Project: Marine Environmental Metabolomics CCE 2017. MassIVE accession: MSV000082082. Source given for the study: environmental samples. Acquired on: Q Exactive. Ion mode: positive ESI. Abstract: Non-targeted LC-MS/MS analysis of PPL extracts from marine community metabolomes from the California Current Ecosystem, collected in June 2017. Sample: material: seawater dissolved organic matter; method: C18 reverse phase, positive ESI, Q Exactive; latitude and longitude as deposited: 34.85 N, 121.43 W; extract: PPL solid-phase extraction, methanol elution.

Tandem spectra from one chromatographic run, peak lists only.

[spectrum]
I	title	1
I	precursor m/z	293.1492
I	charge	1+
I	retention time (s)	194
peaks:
95.0493 2%; 109.0651 2%; 111.0444 2%; 122.0598 1%; 124.0758 2%
130.0864 16%; 133.1014 2%; 136.0392 3%; 136.0757 7%; 138.0916 3%
145.1016 2%; 154.0501 6%; 157.1014 2%; 159.0806 2%; 159.1170 2%
187.1116 2%; 215.1188 2%; 216.1023 2%; 219.1141 2%; 229.1235 2%
230.1190 2%; 232.1339 2%; 233.1310 3%; 243.1131 5%; 247.1064 2%
247.1470 4%; 248.1278 5%; 249.1233 2%; 249.1603 2%; 257.1273 2%
261.0875 4%; 261.1237 10%; 275.1026 7%; 275.1391 20%; 276.1232 4%
293.1506 100%

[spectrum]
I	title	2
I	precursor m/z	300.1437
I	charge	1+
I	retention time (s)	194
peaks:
81.0700 3%; 94.0653 4%; 96.0444 3%; 107.0856 5%; 109.1013 9%
110.0602 4%; 130.0864 14%; 135.0804 5%; 136.0756 4%; 138.0549 3%
140.0706 4%; 145.1013 6%; 147.1171 6%; 159.0807 5%; 163.1121 4%
173.0964 10%; 176.1070 5%; 186.0761 4%; 187.1081 6%; 190.1228 14%
191.1069 5%; 200.1074 5%; 201.0913 8%; 208.0966 8%; 208.1334 10%
218.1180 21%; 219.1019 5%; 226.1080 3%; 236.1284 100%; 254.1389 19%
264.1232 13%; 265.1068 4%; 268.1185 3%; 282.0983 3%; 282.1331 19%
300.1429 18%

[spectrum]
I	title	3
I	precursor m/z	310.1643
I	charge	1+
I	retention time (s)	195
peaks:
80.0497 2%; 85.0649 1%; 88.0394 36%; 93.0699 1%; 94.0652 2%
99.0441 1%; 105.0700 3%; 107.0855 1%; 111.0805 2%; 131.0857 1%
132.0809 5%; 133.0649 2%; 140.0707 2%; 149.0962 9%; 157.0498 1%
160.0759 4%; 165.0912 11%; 172.1122 2%; 176.1072 2%; 178.0864 2%
190.1227 3%; 191.1068 7%; 192.1020 11%; 195.1016 1%; 200.0915 2%
200.1075 1%; 208.1334 7%; 218.1177 2%; 220.0971 2%; 223.1332 3%
232.1334 3%; 236.1282 2%; 250.1438 16%; 252.1230 14%; 268.1542 3%
310.1645 100%

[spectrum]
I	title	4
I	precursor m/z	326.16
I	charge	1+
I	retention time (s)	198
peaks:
88.0395 16%; 94.0654 7%; 95.0856 8%; 102.0551 4%; 108.0809 3%
119.0857 3%; 126.0551 5%; 140.0708 10%; 152.0715 4%; 166.0865 9%
173.0962 4%; 175.1125 3%; 186.0765 5%; 187.1118 3%; 188.1073 4%
191.1073 4%; 203.1074 4%; 212.0923 15%; 216.1387 7%; 220.0970 3%
234.1131 4%; 234.1491 8%; 244.1334 5%; 248.0906 4%; 262.1078 6%
262.1440 10%; 266.0995 3%; 266.1400 5%; 280.1194 6%; 280.1543 86%
290.1076 4%; 290.1375 5%; 294.0924 3%; 308.1131 12%; 308.1495 21%
326.1605 100%

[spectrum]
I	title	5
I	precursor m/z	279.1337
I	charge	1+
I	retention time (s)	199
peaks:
105.0701 2%; 147.0919 2%; 163.0869 14%; 173.0961 2%; 174.0918 3%
175.0874 3%; 202.1231 4%; 219.1156 4%; 220.0973 2%; 229.0966 2%
230.0816 22%; 230.1180 2%; 233.1283 4%; 234.1127 3%; 235.1077 2%
235.1451 2%; 243.1121 2%; 247.1080 13%; 247.1445 7%; 248.0920 100%
261.0850 2%; 261.1234 15%; 261.1603 6%; 262.1075 4%; 279.1343 78%

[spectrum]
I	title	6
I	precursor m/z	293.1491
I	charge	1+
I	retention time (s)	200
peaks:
122.0602 2%; 124.0756 2%; 138.0913 2%; 159.0810 2%; 159.1170 1%
162.0913 2%; 163.0907 2%; 173.0964 1%; 179.1310 1%; 187.1103 2%
202.1242 2%; 215.1183 1%; 219.1162 2%; 220.1341 2%; 229.1355 5%
230.1183 2%; 230.1418 2%; 231.1492 3%; 232.1338 1%; 233.1302 5%
234.1112 2%; 243.1132 4%; 247.1440 4%; 248.1293 2%; 249.1240 2%
249.1606 2%; 257.1273 2%; 258.1133 2%; 261.0887 2%; 261.1235 13%
264.1225 2%; 275.1029 3%; 275.1393 39%; 275.1729 2%; 276.1224 5%
293.1504 100%

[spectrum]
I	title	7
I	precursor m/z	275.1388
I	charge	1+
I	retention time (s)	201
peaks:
86.0965 2%; 136.0755 2%; 200.0939 2%; 213.1035 3%; 215.1186 27%
243.1130 100%; 257.0936 5%; 257.1288 4%; 275.1394 38%

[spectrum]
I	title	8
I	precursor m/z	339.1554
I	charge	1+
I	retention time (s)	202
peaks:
84.0446 33%; 105.0701 13%; 119.0494 15%; 124.0760 7%; 136.0759 97%
137.0599 53%; 144.0656 14%; 145.1014 13%; 147.0444 18%; 157.1016 7%
159.0812 8%; 159.1171 10%; 173.0959 7%; 179.0705 100%; 187.1118 15%
196.0971 85%; 201.0905 7%; 202.0864 9%; 204.1385 11%; 229.0853 6%
229.1212 7%; 257.1165 6%; 261.1259 7%; 262.1075 12%; 275.0941 11%
275.1302 8%; 279.1345 9%; 289.1177 8%; 293.1044 7%; 293.1484 7%
303.1266 8%; 307.1286 28%; 321.1028 12%; 321.1427 24%; 322.1308 24%
339.1559 77%

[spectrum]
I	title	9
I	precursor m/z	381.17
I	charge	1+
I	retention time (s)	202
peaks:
171.1168 8%; 183.0654 9%; 201.0904 11%; 209.0810 8%; 211.1124 8%
213.0913 11%; 215.1068 12%; 225.0915 8%; 227.1065 12%; 229.1219 8%
243.1004 13%; 255.1023 9%; 257.1150 12%; 271.0971 13%; 271.1310 10%
275.0955 9%; 289.1096 12%; 299.0919 9%; 299.1273 13%; 303.0903 9%
303.1284 9%; 304.1382 8%; 317.1046 24%; 317.1410 11%; 321.1035 9%
321.1424 8%; 331.1282 14%; 335.1163 22%; 345.0970 15%; 345.1368 20%
349.1000 9%; 349.1402 20%; 363.1142 37%; 363.1533 39%; 364.1403 9%
381.1660 100%

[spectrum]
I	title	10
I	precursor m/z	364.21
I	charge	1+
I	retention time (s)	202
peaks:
124.1123 3%; 163.0760 1%; 194.1185 1%; 221.0565 1%; 258.1150 1%
300.1289 1%; 304.1227 1%; 314.1767 2%; 318.1394 1%; 318.1717 1%
318.2086 1%; 319.1361 1%; 320.2238 1%; 328.1184 1%; 332.1223 1%
332.1860 27%; 346.1314 3%; 346.1693 1%; 346.2066 2%; 347.1241 1%
347.1634 1%; 364.2143 100%

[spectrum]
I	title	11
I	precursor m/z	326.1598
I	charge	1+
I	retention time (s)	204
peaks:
88.0395 19%; 94.0653 7%; 95.0856 10%; 98.0602 2%; 102.0551 4%
108.0809 2%; 119.0857 3%; 126.0551 5%; 140.0708 8%; 145.1010 2%
148.1125 2%; 152.0709 2%; 161.0963 3%; 166.0863 4%; 175.1122 2%
186.0765 5%; 188.1070 2%; 191.1067 4%; 202.1230 2%; 203.1069 3%
212.0920 3%; 216.1385 5%; 220.1334 2%; 234.1129 3%; 234.1489 6%
244.1334 2%; 248.1284 2%; 262.1061 2%; 262.1439 5%; 266.1387 6%
280.1542 81%; 290.1040 2%; 308.1138 4%; 308.1495 9%; 308.1853 2%
326.1600 100%

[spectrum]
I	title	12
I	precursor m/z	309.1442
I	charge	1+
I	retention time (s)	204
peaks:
84.0447 5%; 98.0602 8%; 120.0809 15%; 124.0760 5%; 136.0761 4%
144.0654 4%; 145.1009 4%; 161.0963 4%; 162.0765 5%; 166.0868 5%
175.0740 5%; 175.1121 4%; 189.0898 5%; 192.1391 4%; 203.0694 4%
203.1052 5%; 231.1134 5%; 232.0973 4%; 236.1285 4%; 245.1210 5%
245.1257 4%; 246.1124 4%; 249.1233 9%; 259.1075 4%; 263.0944 4%
263.1382 13%; 264.1231 18%; 273.1154 5%; 274.1060 4%; 277.1184 17%
277.1543 6%; 291.0966 6%; 291.1341 44%; 291.1700 5%; 292.1168 12%
309.1444 100%

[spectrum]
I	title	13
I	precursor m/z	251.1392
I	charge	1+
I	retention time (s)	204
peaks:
84.0446 2%; 86.0966 3%; 91.0544 2%; 93.0702 2%; 104.0708 7%
105.0701 12%; 120.0810 100%; 121.0759 2%; 122.0967 6%; 131.0856 3%
145.1014 2%; 147.0806 2%; 149.0714 3%; 162.0918 2%; 163.0756 4%
173.0964 2%; 177.0892 3%; 177.1044 3%; 187.1116 2%; 191.0822 2%
191.1054 2%; 191.1206 5%; 205.0866 3%; 205.1219 2%; 206.1190 3%
208.0970 2%; 219.0804 3%; 219.1135 14%; 233.0928 5%; 233.1317 6%
234.0766 3%; 234.1127 10%; 251.1395 98%

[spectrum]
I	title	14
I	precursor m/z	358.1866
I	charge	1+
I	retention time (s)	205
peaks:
80.0496 6%; 88.0395 14%; 95.0859 4%; 102.0553 5%; 108.0808 5%
140.0711 4%; 161.0960 4%; 166.0867 5%; 168.0661 4%; 174.1281 6%
175.1117 5%; 180.1021 4%; 181.1104 6%; 184.0608 4%; 189.0916 4%
202.1227 46%; 203.1065 5%; 206.1178 13%; 220.1335 13%; 228.1236 17%
230.1177 11%; 233.1182 4%; 234.1495 5%; 248.1284 16%; 262.1440 35%
280.1543 66%; 290.1390 6%; 294.1003 4%; 308.1123 4%; 308.1488 4%
322.1303 4%; 322.1658 11%; 323.1129 9%; 340.1420 5%; 340.1763 100%
341.1209 6%

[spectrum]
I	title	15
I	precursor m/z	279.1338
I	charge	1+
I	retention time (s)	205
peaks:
107.0857 2%; 119.0856 3%; 124.0758 4%; 138.0915 3%; 145.1015 3%
147.0920 2%; 154.1594 10%; 159.0806 3%; 159.1174 3%; 162.0915 2%
163.0870 25%; 173.0961 4%; 174.0915 3%; 177.0911 2%; 187.1119 3%
188.1069 3%; 201.0914 3%; 202.1228 3%; 215.1054 4%; 216.1018 4%
219.1136 4%; 219.1495 4%; 229.0980 8%; 233.0924 2%; 233.1187 4%
233.1295 3%; 234.1125 7%; 235.1447 3%; 243.1130 3%; 247.1082 21%
247.1444 23%; 261.0845 2%; 261.1230 24%; 261.1595 9%; 262.1071 7%
279.1342 100%

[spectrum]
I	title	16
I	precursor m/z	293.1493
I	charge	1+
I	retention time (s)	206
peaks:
85.0286 3%; 105.0699 1%; 110.0601 1%; 117.0547 1%; 124.0759 2%
127.0390 3%; 145.1015 1%; 152.0711 1%; 159.1174 1%; 173.0957 1%
175.0992 2%; 187.1107 1%; 201.1259 1%; 204.1025 1%; 204.1385 1%
205.1001 2%; 216.1024 1%; 217.1344 5%; 219.1133 2%; 230.0818 1%
230.1175 1%; 231.1507 1%; 232.1333 1%; 233.0917 1%; 233.1296 5%
243.1141 1%; 247.0978 1%; 247.1441 7%; 248.1286 5%; 249.1601 2%
257.1259 1%; 261.1233 13%; 275.1021 2%; 275.1392 22%; 276.1230 3%
293.1501 100%

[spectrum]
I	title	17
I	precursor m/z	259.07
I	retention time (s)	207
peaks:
80.0498 6%; 86.0965 3%; 114.0372 8%; 142.0324 100%; 170.0273 25%
199.0536 6%; 227.0491 4%; 241.0646 3%; 241.0974 7%; 259.0732 5%

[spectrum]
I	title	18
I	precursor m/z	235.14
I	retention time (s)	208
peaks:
124.0755 2%; 146.0838 3%; 175.1238 6%; 188.0946 3%; 189.0894 2%
202.1106 3%; 203.1181 100%; 217.1342 28%

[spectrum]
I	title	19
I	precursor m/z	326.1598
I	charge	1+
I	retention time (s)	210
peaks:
80.0497 9%; 88.0395 26%; 94.0652 3%; 95.0857 9%; 102.0551 8%
119.0857 4%; 126.0551 9%; 140.0711 3%; 145.1013 4%; 152.0708 9%
157.1015 4%; 161.0963 8%; 173.0963 3%; 174.0913 3%; 174.1281 3%
175.1119 4%; 177.0912 3%; 185.0965 3%; 191.1069 7%; 192.1015 3%
193.1231 4%; 202.1229 11%; 203.1071 5%; 206.1179 3%; 212.0917 5%
220.1336 13%; 230.1180 6%; 234.1127 3%; 248.1284 14%; 262.1441 7%
266.1389 48%; 280.1541 17%; 290.1389 5%; 308.1132 5%; 308.1496 14%
326.1604 100%

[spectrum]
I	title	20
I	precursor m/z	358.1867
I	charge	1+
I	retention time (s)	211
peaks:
86.0968 8%; 88.0396 9%; 95.0494 8%; 95.0857 7%; 108.0809 6%
123.1044 12%; 140.0708 8%; 161.0962 8%; 166.0865 9%; 175.1124 8%
189.0913 8%; 202.1228 46%; 203.1074 8%; 206.1173 14%; 217.0866 8%
220.1334 11%; 228.1233 9%; 230.1166 11%; 248.1294 9%; 259.0969 6%
262.1438 47%; 266.1053 6%; 277.1071 12%; 280.1539 50%; 295.1176 13%
305.1006 7%; 322.0959 6%; 322.1303 9%; 322.1662 15%; 323.1126 23%
323.1496 7%; 326.1223 6%; 340.1050 8%; 340.1398 11%; 340.1763 100%
341.1222 14%

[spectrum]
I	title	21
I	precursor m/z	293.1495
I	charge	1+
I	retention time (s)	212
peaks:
124.0758 2%; 131.0860 2%; 136.0759 2%; 138.0914 2%; 152.0708 2%
157.1011 2%; 159.0809 2%; 159.1169 2%; 163.0874 2%; 173.0969 2%
176.1075 2%; 187.0756 1%; 187.1108 2%; 190.0867 3%; 190.1231 1%
201.0914 1%; 201.1279 1%; 202.1238 2%; 204.1387 2%; 216.1031 2%
217.1349 2%; 220.0978 2%; 229.1237 2%; 230.1182 3%; 233.1315 3%
243.1143 2%; 247.1071 2%; 247.1477 4%; 248.1286 7%; 249.1607 1%
261.0878 5%; 261.1241 11%; 275.1025 4%; 275.1393 21%; 276.1240 4%
293.1508 100%

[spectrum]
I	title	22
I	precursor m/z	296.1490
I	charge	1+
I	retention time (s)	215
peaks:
84.0810 3%; 94.0653 15%; 121.0647 4%; 127.0392 3%; 132.0812 6%
136.0760 3%; 161.0962 3%; 164.0711 9%; 169.0497 4%; 178.0865 61%
190.0867 4%; 196.0970 4%; 197.0446 18%; 204.1015 5%; 206.0817 5%
218.0814 3%; 218.1156 5%; 222.1492 10%; 224.0922 100%; 232.0969 6%
234.1128 3%; 236.0925 4%; 236.1654 4%; 246.1123 6%; 250.1076 6%
250.1434 4%; 251.1400 4%; 260.0918 3%; 260.1293 3%; 264.0856 6%
264.1214 10%; 264.1639 4%; 278.1035 10%; 278.1394 17%; 278.1789 6%
296.1504 62%

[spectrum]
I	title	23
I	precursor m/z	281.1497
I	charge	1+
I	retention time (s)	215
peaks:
96.0808 6%; 119.0859 3%; 122.0604 4%; 124.0758 14%; 145.1015 3%
147.0807 4%; 161.0962 4%; 175.0751 3%; 189.0900 4%; 190.1227 3%
192.1018 4%; 192.1384 3%; 204.1024 3%; 207.0768 3%; 208.1335 9%
217.0840 3%; 217.1215 3%; 218.1180 3%; 221.0929 3%; 221.1321 4%
222.1136 3%; 231.0774 4%; 231.1125 3%; 231.1495 4%; 235.0981 3%
235.1480 4%; 236.1289 6%; 245.1190 3%; 249.0892 7%; 249.1235 18%
253.1544 7%; 263.1022 8%; 263.1397 10%; 263.1760 7%; 264.1230 6%
281.1500 100%

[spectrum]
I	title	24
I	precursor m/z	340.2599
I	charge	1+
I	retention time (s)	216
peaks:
96.0809 19%; 113.1075 9%; 114.0915 22%; 130.0865 3%; 183.1495 3%
209.1652 49%; 211.1449 2%; 226.1919 6%; 227.1409 6%; 227.1758 20%
228.1599 2%; 280.1544 3%; 308.1134 2%; 322.0921 2%; 322.1296 5%
322.1670 3%; 322.2491 100%; 340.2597 94%

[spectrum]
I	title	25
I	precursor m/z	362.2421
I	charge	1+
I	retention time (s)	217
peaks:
86.0967 2%; 90.0107 1%; 109.0646 1%; 116.0710 1%; 121.0650 2%
128.0264 1%; 134.0366 1%; 138.0551 3%; 139.0585 2%; 144.0658 1%
147.0809 1%; 150.0918 1%; 167.0711 2%; 181.0863 1%; 208.0977 3%
226.0636 3%; 237.1135 1%; 244.0738 46%; 248.1285 1%; 266.1380 2%
284.1041 1%; 288.0993 1%; 299.1115 1%; 302.1151 32%; 302.1436 1%
309.0957 1%; 316.1200 1%; 326.1610 2%; 327.1077 1%; 330.1067 1%
330.1425 2%; 344.1234 4%; 344.1615 2%; 345.1460 2%; 362.2410 100%

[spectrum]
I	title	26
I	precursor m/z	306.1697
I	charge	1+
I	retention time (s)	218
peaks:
84.0810 1%; 96.0809 6%; 119.0858 1%; 126.0914 1%; 145.1010 1%
147.0808 1%; 160.1127 1%; 173.0595 1%; 174.0922 1%; 177.0913 1%
191.0703 1%; 192.1386 1%; 200.1077 1%; 205.0856 2%; 214.0872 1%
224.1655 1%; 228.1033 2%; 228.1386 4%; 232.1345 1%; 246.1134 2%
246.1499 1%; 256.1336 6%; 260.1302 2%; 260.1650 3%; 260.2021 1%
262.1809 1%; 270.1483 1%; 273.1365 1%; 274.0356 1%; 274.1093 4%
274.1443 13%; 288.0892 1%; 288.1243 5%; 288.1597 10%; 288.1953 1%
306.1701 100%

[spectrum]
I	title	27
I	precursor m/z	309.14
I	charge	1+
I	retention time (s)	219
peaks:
120.0810 5%; 150.0777 100%; 166.0866 3%; 259.1442 7%; 263.1396 2%
277.1185 4%; 291.1324 5%; 309.1437 15%

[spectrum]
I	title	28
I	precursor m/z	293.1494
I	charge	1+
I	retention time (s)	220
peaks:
95.0493 2%; 124.0758 3%; 131.0858 2%; 138.0912 2%; 143.0858 2%
157.1012 2%; 159.0806 2%; 159.1167 3%; 163.0868 13%; 173.0956 3%
175.1119 2%; 176.1072 3%; 177.1274 2%; 187.1115 2%; 188.1074 2%
201.1276 2%; 202.1232 4%; 203.1067 2%; 204.1022 2%; 204.1389 5%
206.1047 8%; 216.1025 2%; 220.1343 3%; 229.1196 3%; 230.1181 4%
233.1288 3%; 243.1131 3%; 247.1428 5%; 248.1284 12%; 258.1123 4%
261.0872 2%; 261.1237 20%; 275.1012 4%; 275.1385 15%; 276.1232 11%
293.1515 100%

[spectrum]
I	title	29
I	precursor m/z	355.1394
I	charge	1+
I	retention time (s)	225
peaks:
109.0649 36%; 141.0912 31%; 145.1015 31%; 157.1009 34%; 159.0809 31%
161.0964 34%; 163.0753 29%; 173.0962 33%; 175.0756 38%; 175.1114 29%
185.0959 29%; 189.0912 43%; 203.1065 42%; 205.0863 31%; 213.0902 29%
217.0863 37%; 217.1230 31%; 231.1003 47%; 245.1151 32%; 259.0958 31%
273.1125 60%; 277.1081 41%; 291.0885 38%; 291.1237 79%; 301.1067 31%
305.1093 30%; 309.0970 30%; 309.1337 31%; 319.1195 60%; 323.1225 58%
323.1611 32%; 337.0915 33%; 337.1327 100%; 337.2181 97%; 338.1240 42%
355.1430 89%

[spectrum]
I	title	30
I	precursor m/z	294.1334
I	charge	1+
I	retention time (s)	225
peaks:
160.0756 5%; 174.0916 5%; 188.0706 8%; 189.0790 4%; 202.0861 11%
216.1022 4%; 230.0811 7%; 230.1190 2%; 234.1127 10%; 244.0967 4%
248.1266 4%; 262.1074 100%; 276.0870 3%; 276.1234 11%; 276.1594 6%
276.1956 4%; 294.1333 63%

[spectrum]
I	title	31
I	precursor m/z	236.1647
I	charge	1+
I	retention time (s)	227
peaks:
79.0546 1%; 81.0701 1%; 93.0700 1%; 95.0856 1%; 96.0809 1%
105.0700 22%; 109.0649 1%; 114.0914 3%; 119.0855 1%; 122.0964 1%
150.0916 1%; 152.1071 1%; 162.0919 1%; 164.1071 1%; 176.0714 1%
176.1069 2%; 176.1432 1%; 178.0982 1%; 186.0560 1%; 186.1029 1%
190.0866 1%; 190.1226 4%; 192.1017 1%; 193.1215 1%; 194.1540 1%
204.0658 2%; 204.1022 5%; 208.1693 1%; 218.0824 1%; 218.1202 3%
218.1543 19%; 236.1647 100%

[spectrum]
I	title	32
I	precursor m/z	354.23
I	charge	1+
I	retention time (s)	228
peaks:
152.1436 15%; 159.0818 2%; 163.0760 2%; 177.0919 2%; 218.1910 3%
245.1183 2%; 246.1146 2%; 246.1850 5%; 248.0949 2%; 248.1302 3%
258.1155 2%; 262.1107 4%; 276.0895 4%; 276.1259 5%; 280.1207 2%
280.1583 3%; 290.1089 4%; 290.1423 4%; 294.0998 2%; 294.1377 2%
304.0841 2%; 304.1207 3%; 308.1160 5%; 308.1525 4%; 309.1466 2%
318.1005 3%; 318.1376 5%; 319.1209 3%; 322.0949 2%; 322.1323 5%
336.1106 9%; 336.1481 10%; 336.1815 4%; 336.2168 55%; 337.1298 4%
354.2303 100%

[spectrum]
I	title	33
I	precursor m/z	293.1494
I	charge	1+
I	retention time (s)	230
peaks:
109.0649 2%; 124.0759 4%; 138.0915 4%; 145.1017 3%; 159.1172 3%
161.0962 2%; 162.0913 2%; 164.1073 2%; 173.0957 3%; 176.1071 3%
187.0753 2%; 187.1116 4%; 202.1227 3%; 204.1018 3%; 204.1385 3%
205.1227 2%; 206.1187 3%; 215.1074 3%; 229.0874 2%; 229.1211 4%
230.1175 7%; 232.1335 4%; 233.0915 4%; 233.1322 4%; 247.0975 2%
247.1433 7%; 248.0921 2%; 248.1278 5%; 249.1604 2%; 258.1130 3%
261.0866 4%; 261.1231 12%; 275.1023 4%; 275.1384 18%; 276.1228 6%
293.1499 100%

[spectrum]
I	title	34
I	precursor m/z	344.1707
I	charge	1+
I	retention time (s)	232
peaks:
75.0444 10%; 82.0289 4%; 91.0543 4%; 93.0700 51%; 95.0492 2%
100.0394 44%; 111.0806 7%; 121.1013 34%; 132.0657 16%; 139.1119 2%
146.0450 36%; 149.0963 3%; 160.0607 3%; 161.0450 2%; 178.0712 100%
344.1737 9%

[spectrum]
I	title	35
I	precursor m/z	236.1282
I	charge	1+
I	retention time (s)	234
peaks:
147.0681 4%; 176.1071 10%; 190.0001 8%; 204.1023 100%; 218.0817 2%
218.1178 4%; 218.1540 3%; 236.1287 30%

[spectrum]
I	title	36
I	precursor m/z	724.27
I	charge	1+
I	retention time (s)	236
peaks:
104.0531 2%; 306.0972 12%; 452.1613 4%; 457.2112 3%; 595.2205 3%
679.2499 10%; 696.2703 13%; 724.2667 100%

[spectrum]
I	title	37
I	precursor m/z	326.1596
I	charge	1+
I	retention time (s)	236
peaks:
80.0498 15%; 95.0857 8%; 106.0652 17%; 108.0810 8%; 133.1011 9%
161.0959 11%; 166.0865 31%; 173.0963 8%; 174.1279 11%; 175.1120 11%
202.1228 51%; 203.1069 12%; 206.1173 15%; 212.0918 28%; 217.1231 10%
220.1329 14%; 230.1180 22%; 234.1119 16%; 234.1482 8%; 248.0911 9%
248.1283 25%; 262.1107 13%; 262.1442 56%; 266.1035 9%; 266.1382 18%
276.0874 10%; 276.1232 14%; 280.1202 14%; 280.1545 78%; 290.1041 9%
294.0974 15%; 294.1340 16%; 306.0967 40%; 308.1134 26%; 308.1497 38%
326.1606 100%

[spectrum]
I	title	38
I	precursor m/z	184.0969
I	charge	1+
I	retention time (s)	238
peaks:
95.0855 2%; 96.0810 3%; 110.0602 12%; 122.0966 3%; 124.0759 100%
125.0598 3%; 138.0915 23%; 142.0864 4%; 152.0706 4%; 166.0864 23%
166.1229 11%; 184.0971 60%

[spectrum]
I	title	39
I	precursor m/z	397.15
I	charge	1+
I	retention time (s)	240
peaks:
175.0752 20%; 185.0956 25%; 189.0907 21%; 197.0963 20%; 201.0911 29%
203.1070 24%; 213.0921 23%; 215.1071 25%; 217.0864 20%; 227.1075 32%
229.0856 22%; 229.1216 22%; 231.1019 27%; 241.1225 26%; 245.1164 30%
255.1024 33%; 259.0954 25%; 269.1178 30%; 273.1135 36%; 287.0923 25%
287.1288 40%; 291.1255 23%; 301.1078 31%; 305.1027 20%; 315.1232 48%
319.1209 38%; 333.0979 29%; 333.1347 57%; 337.1351 23%; 343.1182 26%
347.1162 22%; 351.1489 37%; 361.1286 56%; 365.1337 48%; 379.1442 70%
397.1552 100%

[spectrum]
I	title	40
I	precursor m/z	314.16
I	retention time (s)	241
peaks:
94.0652 8%; 107.0856 6%; 109.1013 12%; 110.0601 4%; 130.0863 6%
131.0857 4%; 135.0805 7%; 145.1014 12%; 147.1169 6%; 154.0866 4%
159.0807 12%; 163.1122 5%; 173.0963 24%; 176.1072 9%; 190.1228 25%
191.1069 11%; 194.1173 5%; 200.0917 5%; 200.1075 5%; 201.0912 16%
205.1228 6%; 208.0972 12%; 218.1180 28%; 222.1491 8%; 232.1332 6%
233.1174 5%; 236.1285 37%; 240.1236 6%; 250.1439 100%; 264.1229 9%
268.1544 40%; 278.1386 10%; 279.1228 5%; 296.1145 5%; 296.1485 33%
314.1580 47%
